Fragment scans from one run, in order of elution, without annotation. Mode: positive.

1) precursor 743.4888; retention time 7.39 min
491.314   112; 492.324   60; 493.326   112; 495.341   119; 496.349   54; 497.366   79; 509.324   1000; 510.328   286; 511.328   123; 743.495   56

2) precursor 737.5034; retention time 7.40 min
491.315   403; 492.319   212; 493.327   352; 494.328   168; 495.344   262; 496.347   153; 497.356   229; 500.318   164; 509.322   1000; 510.324   283

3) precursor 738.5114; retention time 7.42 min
491.312   305; 493.328   316; 495.343   481; 496.345   249; 501.824   128; 502.334   327; 502.839   196; 509.323   1000; 510.325   346; 511.333   151

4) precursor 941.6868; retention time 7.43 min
295.241   126; 313.252   1000; 314.257   306; 341.281   202; 381.276   126; 455.349   317; 456.356   150; 469.334   136; 473.362   251; 479.308   116

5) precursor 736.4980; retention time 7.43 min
491.311   353; 493.328   337; 494.330   185; 495.344   536; 496.346   465; 497.357   183; 501.326   226; 502.331   353; 509.322   1000; 510.326   285

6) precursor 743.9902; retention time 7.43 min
421.270   97; 493.331   193; 495.341   194; 496.350   120; 497.351   89; 502.844   89; 509.323   1000; 509.824   140; 510.326   515; 511.330   140

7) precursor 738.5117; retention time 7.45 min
491.313   302; 493.328   384; 494.328   129; 495.342   399; 496.346   119; 497.354   122; 502.333   283; 502.832   105; 509.322   1000; 510.327   328

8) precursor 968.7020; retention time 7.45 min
491.313   1000; 492.316   540; 493.328   629; 494.331   224; 495.343   652; 496.345   269; 497.355   228; 498.361   84; 509.324   269; 966.667   81

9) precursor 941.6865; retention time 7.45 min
135.116   171; 313.253   1000; 314.256   231; 341.288   188; 455.349   190; 456.350   141; 473.362   187; 479.309   151; 479.343   202; 491.317   223

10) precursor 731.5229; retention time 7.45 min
491.312   813; 492.315   427; 493.327   993; 493.827   298; 494.332   294; 495.342   1000; 496.347   197; 497.362   226; 509.325   402; 510.326   276

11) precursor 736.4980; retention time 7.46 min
491.312   458; 493.327   265; 494.330   114; 495.343   289; 497.356   124; 501.329   118; 502.332   114; 502.836   221; 509.322   1000; 510.328   210

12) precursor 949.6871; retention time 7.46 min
473.363   157; 479.318   476; 480.314   168; 480.354   193; 481.366   300; 482.367   122; 491.312   1000; 492.315   449; 493.321   332; 495.345   126

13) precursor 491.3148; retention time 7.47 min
177.128   7; 201.161   8; 313.251   16; 341.290   9; 451.325   8; 455.352   15; 487.354   7; 487.392   9; 489.811   7; 491.313   1000

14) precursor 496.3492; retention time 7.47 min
121.066   81; 164.164   75; 293.239   75; 393.270   75; 491.306   151; 492.313   111; 493.325   1000; 494.333   387; 494.567   422; 496.346   265

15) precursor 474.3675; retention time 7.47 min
121.102   295; 135.116   162; 145.100   158; 201.161   148; 295.244   231; 313.252   1000; 314.253   201; 341.284   182; 455.348   182; 456.354   187

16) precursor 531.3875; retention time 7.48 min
491.313   1000; 492.320   247; 493.325   118; 494.338   43; 495.342   60; 499.819   40; 531.386   135

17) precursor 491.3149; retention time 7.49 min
191.107   6; 191.145   9; 231.180   8; 313.253   14; 314.253   7; 420.216   7; 451.322   6; 488.371   19; 489.362   13; 491.315   1000

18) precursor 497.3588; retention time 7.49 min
215.174   115; 245.226   113; 491.314   117; 492.311   168; 493.333   337; 494.333   255; 494.572   255; 495.346   1000; 495.571   273; 497.356   320

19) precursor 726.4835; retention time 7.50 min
258.286   94; 323.129   116; 491.313   1000; 492.316   519; 493.326   423; 494.336   109; 495.345   266; 496.350   157; 509.320   126; 510.333   141

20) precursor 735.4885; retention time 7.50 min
491.312   901; 492.318   381; 493.329   1000; 494.336   318; 495.345   462; 496.349   170; 497.356   301; 502.336   170; 509.325   601; 510.324   407

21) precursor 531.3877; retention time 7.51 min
490.323   52; 491.312   1000; 492.317   248; 493.328   140; 494.267   45; 494.327   64; 531.383   171

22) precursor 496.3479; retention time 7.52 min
133.101   189; 155.088   218; 183.017   189; 459.161   214; 464.317   222; 493.153   196; 493.328   876; 494.332   1000; 494.561   393; 496.349   833

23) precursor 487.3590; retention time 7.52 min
129.078   134; 135.079   185; 183.119   124; 223.159   134; 259.211   132; 313.251   304; 325.207   124; 402.089   127; 455.357   185; 487.357   1000

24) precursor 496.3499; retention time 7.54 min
135.084   138; 294.065   120; 313.259   120; 362.927   145; 437.352   120; 463.317   167; 493.329   1000; 494.329   423; 494.564   678; 496.346   263

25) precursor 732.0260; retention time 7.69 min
491.314   128; 493.327   201; 493.833   95; 494.337   127; 494.828   108; 495.343   1000; 495.844   295; 496.350   249; 496.847   86; 497.350   107

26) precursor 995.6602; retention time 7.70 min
451.283   94; 471.742   93; 509.319   1000; 510.323   336; 511.333   140; 525.301   99; 526.298   117; 527.320   109; 993.951   84; 995.654   188

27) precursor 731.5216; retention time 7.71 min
425.306   85; 491.311   95; 493.324   209; 494.335   105; 494.835   74; 495.344   1000; 495.846   355; 496.348   325; 497.353   74; 731.525   68

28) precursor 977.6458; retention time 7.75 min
226.959   102; 439.819   98; 464.876   110; 488.879   102; 491.316   394; 492.314   181; 508.331   122; 509.322   1000; 510.326   256; 527.329   203

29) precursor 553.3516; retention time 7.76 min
436.299   137; 453.300   78; 477.338   71; 481.292   497; 482.298   97; 495.308   361; 496.312   152; 509.325   301; 510.328   192; 553.351   1000

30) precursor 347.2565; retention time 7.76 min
102.967   80; 160.919   83; 165.070   83; 203.146   82; 211.129   83; 245.182   82; 254.145   78; 256.192   90; 309.232   92; 347.257   1000

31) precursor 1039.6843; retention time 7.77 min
362.919   140; 481.287   323; 482.296   127; 495.302   165; 509.323   1000; 510.330   441; 511.331   141; 553.350   761; 554.354   581; 1039.674   242

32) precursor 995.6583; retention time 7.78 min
451.278   42; 509.324   1000; 510.328   327; 511.327   63; 995.655   155

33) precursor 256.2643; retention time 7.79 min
92.063   60; 95.088   45; 96.088   55; 102.945   37; 119.070   40; 130.122   51; 133.109   56; 170.183   50; 225.039   55; 256.263   1000

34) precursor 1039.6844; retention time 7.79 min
226.955   113; 400.884   97; 482.294   95; 495.306   120; 509.325   1000; 510.329   424; 553.350   847; 553.461   88; 554.352   384; 1039.683   194

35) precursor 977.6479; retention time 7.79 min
491.311   731; 492.316   356; 493.322   260; 494.334   83; 509.324   1000; 510.328   493; 511.327   116; 643.133   82; 737.488   94; 977.648   106

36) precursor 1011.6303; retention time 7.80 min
427.127   62; 436.291   56; 453.222   59; 509.326   143; 525.296   1000; 526.297   423; 527.302   139; 553.348   118; 557.338   58; 897.631   56

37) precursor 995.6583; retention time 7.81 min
509.322   1000; 510.326   449; 511.327   44; 525.299   58; 995.656   193

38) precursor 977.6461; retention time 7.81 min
271.071   79; 457.976   81; 458.866   79; 487.256   87; 491.311   415; 492.307   211; 493.332   176; 494.570   131; 509.322   1000; 510.323   143

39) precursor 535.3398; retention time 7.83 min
111.130   67; 350.295   67; 407.287   117; 468.277   71; 491.311   68; 493.328   161; 494.328   110; 495.340   303; 496.347   187; 535.338   1000

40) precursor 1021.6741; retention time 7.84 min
226.954   87; 509.325   677; 510.323   281; 511.329   94; 535.336   1000; 536.342   438; 537.347   87; 553.355   103; 554.343   89; 1021.685   90

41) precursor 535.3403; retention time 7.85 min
491.318   31; 493.325   68; 494.328   22; 495.346   275; 496.347   98; 497.346   30; 513.359   19; 523.334   19; 533.320   20; 535.341   1000

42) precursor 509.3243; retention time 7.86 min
175.150   77; 231.177   70; 235.137   74; 247.165   70; 363.284   75; 399.294   144; 417.304   90; 437.259   84; 478.889   71; 509.325   1000

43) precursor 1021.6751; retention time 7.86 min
226.952   61; 393.124   60; 475.320   65; 509.323   396; 510.333   181; 511.325   79; 535.340   1000; 536.344   436; 537.346   118; 554.355   74

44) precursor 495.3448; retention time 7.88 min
159.116   81; 294.195   84; 364.276   75; 407.295   227; 409.301   109; 425.305   130; 426.303   97; 437.336   92; 493.329   292; 495.345   1000

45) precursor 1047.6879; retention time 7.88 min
124.954   41; 198.956   44; 407.291   63; 495.348   46; 535.339   1000; 536.340   435; 537.347   122; 580.333   49; 581.281   41; 1047.696   42

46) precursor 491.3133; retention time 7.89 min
107.089   380; 109.102   364; 135.122   357; 219.178   388; 245.185   411; 393.275   419; 407.296   604; 455.407   357; 489.303   682; 491.307   1000

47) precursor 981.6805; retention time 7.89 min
407.290   93; 493.325   128; 495.351   79; 496.345   96; 506.325   81; 509.324   1000; 510.327   219; 511.322   218; 517.329   83; 742.002   80

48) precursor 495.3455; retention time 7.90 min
109.103   54; 163.148   66; 171.115   65; 231.175   75; 367.298   73; 407.289   151; 425.304   64; 492.326   67; 493.328   332; 495.345   1000

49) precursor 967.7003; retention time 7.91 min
407.293   101; 491.315   88; 493.327   458; 494.332   174; 495.343   1000; 496.345   291; 497.351   59; 509.324   105; 513.356   56; 967.698   105

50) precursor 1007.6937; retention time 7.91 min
493.329   56; 495.344   73; 535.338   1000; 536.341   375; 537.346   123; 553.348   45

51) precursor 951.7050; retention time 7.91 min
148.122   81; 479.349   1000; 480.354   327; 481.349   135; 493.328   295; 494.328   99; 495.344   326; 496.351   168; 497.358   113; 951.694   99

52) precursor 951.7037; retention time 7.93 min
479.350   1000; 480.355   544; 481.360   93; 491.313   179; 493.330   313; 494.329   148; 495.343   492; 496.351   303; 497.355   177; 951.701   150

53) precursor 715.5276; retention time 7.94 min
479.352   1000; 479.846   133; 480.357   214; 481.357   198; 487.347   472; 487.851   159; 493.326   370; 494.333   149; 495.341   367; 715.518   134

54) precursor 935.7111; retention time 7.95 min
431.826   66; 478.334   70; 479.348   1000; 480.353   341; 481.357   156; 497.358   92; 509.332   65; 535.351   94; 933.537   88; 935.716   133

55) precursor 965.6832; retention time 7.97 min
493.330   302; 494.334   98; 495.343   195; 496.350   46; 509.326   1000; 510.329   283; 511.333   68

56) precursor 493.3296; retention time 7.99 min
163.151   23; 217.170   28; 232.134   17; 236.916   17; 407.288   30; 453.328   16; 480.358   21; 490.302   24; 491.309   40; 493.328   1000

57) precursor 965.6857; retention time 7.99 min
168.009   58; 226.950   83; 454.363   72; 493.330   1000; 493.411   56; 494.330   200; 495.338   115; 509.323   528; 510.323   130; 512.330   54

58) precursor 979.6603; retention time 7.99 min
149.140   86; 200.159   74; 435.319   65; 493.328   340; 493.460   70; 494.328   263; 509.324   1000; 510.323   269; 748.005   89; 753.463   64

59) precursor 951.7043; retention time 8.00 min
134.105   108; 465.323   110; 477.337   119; 479.350   332; 490.289   116; 493.327   1000; 494.331   625; 495.341   709; 509.329   241; 535.335   136

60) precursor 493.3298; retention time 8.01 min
123.113   22; 137.139   26; 159.116   27; 203.186   26; 288.916   23; 326.198   23; 407.287   41; 426.305   33; 491.309   34; 493.329   1000

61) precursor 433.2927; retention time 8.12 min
135.133   106; 145.108   112; 151.147   134; 173.132   108; 175.152   114; 185.139   108; 367.298   106; 407.288   126; 415.284   189; 433.293   1000

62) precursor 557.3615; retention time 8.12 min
123.049   75; 144.168   80; 159.116   73; 391.307   75; 473.243   71; 479.350   1000; 480.352   344; 480.449   71; 487.280   125; 497.351   90

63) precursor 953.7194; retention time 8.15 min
479.349   1000; 480.352   412; 481.351   85; 493.325   373; 494.332   206; 495.324   872; 496.328   331; 497.358   501; 498.367   105; 498.900   96

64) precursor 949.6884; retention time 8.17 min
226.948   141; 479.349   804; 480.355   265; 481.351   115; 491.317   157; 493.329   1000; 494.330   298; 495.325   527; 496.327   318; 497.358   458

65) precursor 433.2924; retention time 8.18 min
201.160   42; 226.949   102; 231.174   41; 251.159   50; 367.298   55; 381.320   42; 404.687   40; 415.276   66; 430.312   49; 433.291   1000

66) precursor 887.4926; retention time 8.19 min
145.025   104; 369.126   106; 387.137   133; 401.154   94; 429.038   101; 430.915   193; 433.292   1000; 434.293   148; 479.339   140; 887.494   146

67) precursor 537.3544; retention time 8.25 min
121.064   41; 135.112   38; 224.049   38; 253.187   43; 479.349   186; 480.353   52; 496.361   45; 497.361   171; 498.359   61; 537.356   1000

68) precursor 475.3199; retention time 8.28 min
155.090   222; 367.296   302; 379.282   243; 385.306   238; 389.714   217; 421.328   275; 435.374   254; 471.448   228; 472.490   212; 475.319   1000

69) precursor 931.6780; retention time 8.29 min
475.316   140; 476.324   48; 479.349   1000; 480.352   275; 481.362   69; 497.371   52; 498.367   49

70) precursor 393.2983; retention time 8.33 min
149.094   198; 150.099   71; 193.082   52; 250.187   112; 279.197   93; 290.192   88; 291.193   614; 292.197   143; 375.286   332; 393.298   1000

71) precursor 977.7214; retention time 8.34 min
197.112   111; 226.950   91; 477.400   93; 479.346   259; 480.349   118; 521.361   1000; 521.427   104; 521.494   88; 522.361   315; 523.362   153

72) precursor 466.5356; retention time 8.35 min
214.255   81; 233.115   71; 235.100   73; 276.850   74; 293.076   73; 313.245   81; 314.296   74; 424.335   76; 441.361   78; 466.533   1000

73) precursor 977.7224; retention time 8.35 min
302.078   55; 383.312   58; 479.353   151; 480.352   90; 481.364   151; 482.117   62; 521.357   1000; 522.366   375; 523.358   67; 937.562   58

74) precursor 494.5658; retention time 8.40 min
159.121   73; 226.944   136; 226.965   56; 255.214   76; 270.315   57; 273.218   64; 288.920   65; 291.184   57; 378.433   70; 494.566   1000

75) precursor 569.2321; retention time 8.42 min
109.063   90; 226.954   200; 299.048   88; 430.913   109; 493.391   92; 500.850   117; 510.351   117; 526.356   96; 567.301   104; 569.227   1000

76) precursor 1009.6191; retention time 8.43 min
536.440   44; 537.326   43; 553.255   1000; 554.258   248; 555.259   122

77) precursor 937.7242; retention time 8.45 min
156.915   105; 226.954   134; 477.335   98; 479.348   1000; 480.358   323; 481.363   935; 482.371   256; 483.366   143; 497.363   96; 937.722   96

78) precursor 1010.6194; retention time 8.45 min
407.165   98; 416.105   77; 422.087   77; 443.806   77; 553.256   1000; 554.258   770; 555.253   119; 595.231   82; 759.528   110; 953.725   76

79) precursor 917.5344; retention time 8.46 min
188.076   893; 205.151   768; 226.947   696; 287.089   750; 288.923   821; 386.123   785; 437.023   821; 479.353   875; 813.468   714; 871.153   1000

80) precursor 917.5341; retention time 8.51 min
189.043   1000; 226.948   911; 294.943   786; 449.193   821; 480.336   857; 481.379   857; 742.039   821; 789.983   946; 852.282   821; 870.766   875

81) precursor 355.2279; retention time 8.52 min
123.086   41; 218.147   66; 273.146   50; 288.919   72; 295.288   50; 326.223   57; 332.308   74; 335.299   121; 341.154   51; 355.228   1000

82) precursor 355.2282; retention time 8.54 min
125.102   141; 267.186   56; 288.924   83; 313.284   68; 325.220   113; 331.298   88; 332.302   69; 335.297   66; 353.313   64; 355.227   1000

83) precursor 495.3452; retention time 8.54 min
125.020   253; 136.125   295; 158.958   265; 243.291   283; 268.306   235; 288.927   313; 295.192   229; 395.289   253; 403.167   259; 495.343   1000

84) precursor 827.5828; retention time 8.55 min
200.954   56; 297.261   56; 323.114   58; 353.266   56; 354.269   59; 355.228   1000; 356.232   159; 357.233   164; 413.268   56; 472.308   69

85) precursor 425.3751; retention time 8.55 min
133.099   181; 203.175   157; 205.193   245; 229.199   191; 231.214   149; 247.209   191; 315.260   132; 407.365   363; 408.363   147; 425.377   1000

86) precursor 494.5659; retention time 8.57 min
147.091   71; 163.110   48; 169.042   52; 181.088   64; 226.952   87; 256.274   54; 270.312   54; 270.334   57; 313.262   48; 494.564   1000

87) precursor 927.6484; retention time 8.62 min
338.150   50; 475.317   1000; 476.321   389; 477.323   81; 923.021   106; 927.640   52

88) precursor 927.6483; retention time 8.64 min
226.951   69; 269.090   59; 299.134   77; 386.847   60; 425.148   56; 475.318   1000; 476.319   334; 477.328   155; 479.347   118; 923.000   99

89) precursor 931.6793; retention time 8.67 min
475.318   449; 476.321   236; 477.333   951; 478.336   344; 479.349   1000; 480.352   222; 481.358   57; 495.346   57; 497.355   67; 931.679   70

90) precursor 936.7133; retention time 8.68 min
475.309   65; 476.324   43; 477.334   347; 478.336   203; 479.349   1000; 480.352   347; 481.358   59; 933.693   67; 934.682   48; 936.711   42

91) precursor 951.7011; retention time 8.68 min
226.952   160; 477.333   902; 478.337   312; 479.351   1000; 480.357   406; 481.355   192; 494.560   223; 495.346   619; 496.341   242; 497.353   194

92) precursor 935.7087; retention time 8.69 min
475.318   125; 477.333   678; 478.336   264; 479.350   1000; 480.352   453; 481.356   179; 495.349   57; 931.672   52; 932.675   44; 935.697   58

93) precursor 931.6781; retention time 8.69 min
475.318   219; 476.322   71; 477.333   1000; 478.336   315; 479.349   981; 480.352   282; 481.356   41; 495.342   107; 497.353   48; 931.682   87

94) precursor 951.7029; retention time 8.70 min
226.947   163; 477.331   629; 478.333   203; 479.351   1000; 480.355   279; 493.310   227; 494.321   149; 495.342   423; 495.577   180; 496.344   200

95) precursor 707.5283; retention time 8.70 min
477.331   248; 477.829   90; 478.338   221; 478.845   139; 479.348   1000; 479.848   250; 480.353   281; 481.353   154; 704.494   53; 705.471   91

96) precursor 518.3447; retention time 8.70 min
475.314   109; 477.333   834; 478.335   372; 479.349   1000; 480.353   244; 495.342   108; 497.362   98; 515.392   132; 516.395   69; 518.346   46

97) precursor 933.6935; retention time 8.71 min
475.317   97; 476.326   43; 477.334   855; 478.336   281; 479.349   1000; 480.351   310; 481.358   56; 931.679   48; 933.688   81

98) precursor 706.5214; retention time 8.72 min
475.316   77; 477.335   1000; 477.838   115; 478.339   573; 478.840   257; 479.348   922; 479.853   115; 480.352   461; 481.355   99; 495.345   96

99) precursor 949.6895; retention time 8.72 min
475.310   271; 477.331   1000; 478.344   266; 479.349   560; 480.352   323; 493.310   363; 495.343   643; 496.344   216; 497.345   172; 949.678   155

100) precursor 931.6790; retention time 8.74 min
475.318   88; 476.321   43; 477.334   1000; 478.339   363; 479.350   572; 480.353   145; 495.343   98; 931.675   65

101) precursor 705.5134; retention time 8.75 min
477.335   1000; 477.836   157; 478.339   352; 478.843   75; 479.347   230; 480.353   70; 495.341   46

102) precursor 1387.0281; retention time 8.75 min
477.335   1000; 478.339   259; 479.346   66; 495.344   44; 931.677   192; 932.682   138; 933.689   62

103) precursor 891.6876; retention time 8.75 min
147.116   108; 189.161   82; 217.159   121; 311.237   220; 312.245   101; 313.253   147; 409.346   235; 419.332   246; 437.342   1000; 438.348   352

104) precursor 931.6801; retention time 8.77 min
475.317   51; 477.335   1000; 478.340   373; 479.349   384; 480.353   118; 495.346   75; 931.676   82

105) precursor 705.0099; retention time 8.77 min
437.339   54; 477.335   1000; 477.835   179; 478.337   388; 478.847   56; 479.345   147; 480.351   42; 705.007   53

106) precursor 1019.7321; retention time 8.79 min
461.339   913; 462.342   271; 463.344   68; 479.349   138; 521.361   1000; 522.363   247; 523.363   65; 1019.731   84

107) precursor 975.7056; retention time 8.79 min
461.340   794; 462.341   187; 463.345   43; 475.321   45; 477.334   144; 478.341   48; 479.348   175; 521.359   1000; 522.364   357

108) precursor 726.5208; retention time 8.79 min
461.338   625; 462.340   286; 477.334   1000; 478.341   241; 479.343   221; 499.346   457; 499.850   347; 500.347   236; 521.359   763; 522.365   186

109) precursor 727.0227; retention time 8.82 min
461.341   639; 462.344   251; 463.351   155; 477.333   1000; 478.335   338; 479.346   173; 499.348   409; 499.849   233; 500.350   350; 521.359   289

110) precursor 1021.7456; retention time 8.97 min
498.226   101; 519.340   291; 519.389   95; 520.343   162; 521.352   212; 522.370   129; 522.589   92; 523.374   1000; 524.378   499; 567.889   122

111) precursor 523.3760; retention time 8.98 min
405.693   41; 438.381   40; 461.342   156; 462.341   106; 479.344   100; 480.353   69; 520.347   187; 520.512   41; 521.350   109; 523.375   1000

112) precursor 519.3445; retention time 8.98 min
437.343   108; 438.348   64; 441.375   44; 461.340   64; 477.335   226; 478.334   54; 479.342   57; 480.351   47; 517.314   47; 519.343   1000

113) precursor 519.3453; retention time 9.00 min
135.116   11; 263.122   9; 437.343   34; 459.334   11; 461.338   10; 477.334   24; 478.339   23; 479.341   15; 517.356   16; 519.346   1000

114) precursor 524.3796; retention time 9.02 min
222.167   53; 270.313   76; 271.163   55; 456.920   56; 462.335   61; 464.280   53; 520.346   86; 521.348   83; 522.597   1000; 524.374   170

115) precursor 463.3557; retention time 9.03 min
161.093   100; 192.123   114; 195.117   97; 211.204   200; 242.278   88; 327.007   102; 369.252   109; 404.326   121; 421.277   124; 463.354   1000

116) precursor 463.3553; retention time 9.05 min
188.103   111; 189.150   120; 199.031   108; 242.283   115; 244.173   135; 374.306   102; 423.273   113; 423.354   124; 460.787   133; 463.352   1000

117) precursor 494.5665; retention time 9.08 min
135.116   26; 149.133   25; 215.176   31; 226.950   24; 356.904   27; 436.369   37; 437.342   269; 438.345   103; 492.553   44; 494.566   1000

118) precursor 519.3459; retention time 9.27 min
100.069   667; 135.026   641; 135.119   705; 158.964   603; 184.898   603; 185.126   782; 270.321   603; 421.327   808; 477.335   654; 519.351   1000

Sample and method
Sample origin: Cyanobacteria
MS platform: maXis
Preparation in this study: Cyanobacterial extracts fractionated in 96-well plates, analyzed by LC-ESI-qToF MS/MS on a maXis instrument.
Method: LC-ESI-qToF MS/MS, maXis
Data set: Cyanobacteria
Accession: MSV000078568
